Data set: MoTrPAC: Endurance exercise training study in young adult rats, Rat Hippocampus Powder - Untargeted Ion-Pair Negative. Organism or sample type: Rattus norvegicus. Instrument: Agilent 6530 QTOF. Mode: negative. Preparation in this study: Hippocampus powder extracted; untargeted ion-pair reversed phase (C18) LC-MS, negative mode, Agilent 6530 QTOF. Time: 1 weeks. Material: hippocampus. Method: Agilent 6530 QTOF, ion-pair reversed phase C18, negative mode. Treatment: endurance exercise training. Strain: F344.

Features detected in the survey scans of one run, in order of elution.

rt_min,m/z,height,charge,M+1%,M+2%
15.08,647.321,2.0e3,-,-,-
15.08,741.811,1.5e3,-,-,-
15.08,441.238,1.2e3,-,-,-
15.08,977.506,1.2e3,-,-,-
15.08,593.388,1.1e3,-,-,-
15.10,727.372,1.1e3,1,64,-
15.13,636.300,4.8e3,1,62,-
15.13,1052.561,4.6e3,-,-,-
15.13,59.010,4.4e3,-,-,-
15.13,544.259,4.3e3,-,-,-
15.13,389.278,2.8e3,-,-,-
15.13,1137.542,2.7e3,-,-,-
15.13,1097.567,2.2e3,-,-,-
15.13,603.302,2.2e3,-,-,-
15.13,806.436,1.1e3,-,-,-
15.13,471.968,1.1e3,-,-,-
15.13,1017.538,1.0e3,-,-,-
15.15,809.537,3.8e3,-,-,-
15.15,591.246,3.7e3,-,-,-
15.15,607.213,3.0e3,-,-,-
15.15,834.467,2.6e3,1,58,-
15.15,1067.104,2.4e3,-,-,-
15.15,573.379,2.4e3,-,-,-
15.15,388.223,1.9e3,-,-,-
15.15,575.330,1.8e3,-,-,-
15.15,480.271,1.7e3,-,-,-
15.15,594.086,1.5e3,-,-,-
15.15,1054.563,1.4e3,-,-,-
15.15,143.981,1.4e3,-,-,-
15.15,731.566,1.3e3,-,-,-
15.15,919.443,1.2e3,-,-,-
15.15,764.029,1.2e3,-,-,-
15.15,644.256,1.1e3,-,-,-
15.15,684.299,1.0e3,-,-,-
15.15,955.898,9.9e2,-,-,-
15.17,572.260,4.3e3,1,47,-
15.17,982.132,3.4e3,1,49,-
15.17,381.202,2.9e3,-,-,-
15.17,1004.543,2.6e3,1,74,36
15.17,679.058,2.3e3,-,-,-
15.17,656.781,1.8e3,-,-,-
15.17,934.103,1.6e3,-,-,-
15.17,1153.077,1.3e3,-,-,-
15.17,396.115,1.3e3,-,-,-
15.17,566.310,1.2e3,-,-,-
15.17,486.838,1.2e3,-,-,-
15.17,676.219,1.1e3,-,-,-
15.17,644.297,1.1e3,-,-,-
15.17,316.896,1.1e3,-,-,-
15.17,1104.044,1.1e3,-,-,-
15.22,924.371,4.4e3,1,55,-
15.22,432.217,3.0e3,-,-,-
15.22,570.326,2.7e3,1,41,-
15.22,469.286,2.2e3,-,-,-
15.22,607.336,1.8e3,-,-,-
15.22,431.279,1.6e3,-,-,-
15.22,713.350,1.4e3,-,-,-
15.22,486.876,1.4e3,-,-,-
15.22,571.853,1.1e3,-,-,-
15.22,776.434,1.1e3,-,-,-
15.22,396.147,1.1e3,-,-,-
15.22,369.220,1.1e3,-,-,-
15.22,399.324,1.0e3,-,-,-
15.23,923.247,4.1e3,1,50,15
15.23,563.272,4.0e3,-,-,-
15.23,458.350,3.1e3,1,34,-
15.23,527.337,3.1e3,-,-,-
15.23,1008.224,3.0e3,-,-,-
15.23,1093.202,2.8e3,-,-,-
15.23,673.370,2.5e3,-,-,-
15.23,496.315,2.4e3,-,-,-
15.23,716.257,2.4e3,1,59,-
15.23,733.226,2.1e3,-,-,-
15.23,801.234,2.0e3,-,-,-
15.23,543.325,2.0e3,-,-,-
15.23,1189.661,1.8e3,-,-,-
15.23,886.211,1.7e3,-,-,-
15.23,971.190,1.6e3,-,-,-
15.23,461.317,1.5e3,-,-,-
15.23,589.390,1.5e3,-,-,-
15.23,760.431,1.4e3,1,62,-
15.23,999.638,1.4e3,-,-,-
15.23,566.347,1.3e3,-,-,-
15.23,460.286,1.3e3,-,-,-
15.25,687.385,3.9e3,1,48,-
15.25,1104.684,3.1e3,-,-,-
15.25,670.393,2.5e3,-,-,-
15.25,663.367,2.2e3,-,-,-
15.25,1026.319,2.1e3,1,46,-
15.25,1178.181,1.7e3,-,-,-
15.25,750.320,1.6e3,-,-,-
15.25,549.318,1.3e3,-,-,-
15.25,513.311,1.2e3,-,-,-
15.25,652.383,1.1e3,-,-,-
15.25,367.231,1.1e3,-,-,-
15.27,481.330,3.2e3,-,-,-
15.27,684.410,2.2e3,1,37,-
15.27,613.288,1.8e3,1,44,-
15.27,622.234,1.7e3,-,-,-
15.27,610.312,1.6e3,-,-,-
